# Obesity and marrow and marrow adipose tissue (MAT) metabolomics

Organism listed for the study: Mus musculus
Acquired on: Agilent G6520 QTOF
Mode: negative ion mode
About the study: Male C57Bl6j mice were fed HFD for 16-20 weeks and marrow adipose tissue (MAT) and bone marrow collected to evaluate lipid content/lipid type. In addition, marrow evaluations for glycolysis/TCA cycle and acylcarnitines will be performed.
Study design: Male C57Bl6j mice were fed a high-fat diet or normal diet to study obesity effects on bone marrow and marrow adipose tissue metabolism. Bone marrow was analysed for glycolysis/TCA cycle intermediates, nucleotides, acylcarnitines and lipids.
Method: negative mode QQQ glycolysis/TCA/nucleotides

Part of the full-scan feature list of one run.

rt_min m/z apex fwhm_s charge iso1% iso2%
2.24 629.284 3.7e3 26 - - -
2.24 725.333 3.6e3 5 - - -
2.24 539.266 3.5e3 4 - - -
2.24 587.260 3.5e3 4 - - -
2.24 683.306 3.4e3 5 1 38 -
2.24 613.295 3.2e3 5 - - -
2.24 677.310 3.2e3 15 - - -
2.24 645.291 3.2e3 18 - - -
2.24 709.328 3.0e3 7 - - -
2.24 507.219 2.9e3 5 - - -
2.24 749.350 2.8e3 33 1 36 76
2.24 703.322 2.8e3 14 1 49 -
2.24 695.317 2.7e3 6 - - -
2.24 465.213 2.7e3 13 - - -
2.24 479.219 2.6e3 9 - - -
2.24 741.339 2.6e3 7 - - -
2.24 781.365 2.6e3 5 - - -
2.24 671.329 2.5e3 5 - - -
2.24 767.352 2.5e3 10 - - -
2.24 777.358 2.1e3 6 - - -
2.24 839.390 2.0e3 5 - - -
2.24 525.256 2.0e3 7 - - -
2.24 719.329 1.9e3 15 - - -
2.24 757.346 1.9e3 7 - - -
2.24 759.356 1.8e3 6 - - -
2.24 807.380 1.7e3 9 - - -
2.26 330.923 7.6e3 4 - - -
2.26 607.261 5.9e3 4 - - -
2.26 739.329 3.2e3 4 - - -
2.26 565.257 3.0e3 6 - - -
2.26 661.309 2.8e3 20 - - -
2.26 711.330 2.6e3 4 - - -
2.26 779.358 2.6e3 5 - - -
2.26 198.957 2.4e3 4 - - -
2.26 823.390 1.9e3 5 - - -
2.26 837.396 1.8e3 7 - - -
2.26 821.394 1.7e3 7 - - -
2.26 894.950 1.7e3 5 - - -
2.26 844.951 1.6e3 5 - - -
2.28 197.811 7.1e3 7 - - -
2.28 195.813 5.5e3 7 - - -
2.28 199.807 3.8e3 7 - - -
2.28 153.870 3.1e3 20 - - -
2.28 264.164 2.7e3 4 - - -
2.28 160.844 2.5e3 71 - - -
2.28 155.867 1.8e3 5 - - -
2.28 944.945 1.7e3 6 - - -
2.29 162.841 3.0e3 38 - - -
2.31 430.978 2.1e3 7 - - -
2.33 487.288 3.1e3 11 1 33 61
2.33 444.978 1.7e3 8 - - -
2.34 380.980 3.5e3 9 - - -
2.38 330.981 2.0e3 13 - - -
2.41 473.284 2.5e3 10 - - -
2.44 421.231 8.8e4 7 1 23 9
2.46 249.978 3.6e3 40 - - -
2.48 307.198 2.1e3 7 - - -
2.51 248.976 1.1e5 42 - - -
2.52 293.182 5.8e3 8 1 15 -
2.54 309.178 2.9e3 11 - - -
2.54 353.206 2.3e3 7 1 24 -
2.56 279.167 4.0e3 8 - - -
2.56 309.176 2.6e3 10 - - -
2.57 339.203 9.1e3 8 1 24 8
2.61 265.151 1.1e4 8 1 16 6
2.64 325.187 2.7e4 9 1 19 7
2.64 283.071 6.4e3 7 1 15 -
2.64 577.132 1.8e3 8 - - -
2.69 311.172 2.7e4 8 1 21 6
2.69 563.115 2.0e3 8 1 43 30
2.76 297.156 7.4e3 10 1 17 -
2.82 322.170 4.2e3 9 1 27 -
2.86 285.105 1.7e3 87 1 20 -
2.87 283.267 7.9e4 11 1 20 3
2.92 281.252 1.9e4 10 1 20 -
2.96 168.992 5.5e3 13 - - -
2.96 269.251 2.9e3 13 1 24 -
2.96 209.069 2.5e3 38 - - -
2.97 251.099 8.6e3 11 - - -
2.97 119.031 1.8e3 35 - - -
3.02 255.236 5.4e4 13 1 18 2
3.06 249.035 7.7e3 6 - - -
3.07 297.248 1.8e3 9 1 31 -
3.09 253.220 3.0e3 13 1 24 -
3.09 274.055 2.5e3 98 - - -
3.09 119.028 1.7e3 19 - - -
3.12 241.220 2.7e3 15 1 23 -
3.19 245.046 6.6e3 41 - - -
3.22 227.204 5.6e3 15 1 20 -
3.42 403.201 4.1e3 21 - - -
3.44 347.136 2.1e3 21 1 23 -
3.47 199.172 1.2e4 14 1 15 -
3.47 477.238 3.3e3 25 1 35 -
3.47 551.274 1.8e3 34 1 37 -
3.49 153.025 3.2e3 12 - - -
3.49 487.279 1.7e3 56 - - -
3.50 461.250 2.0e3 35 1 40 -
3.57 419.198 2.9e3 32 - - -
3.60 447.226 1.8e3 26 - - -
3.64 345.094 2.0e3 73 - - -
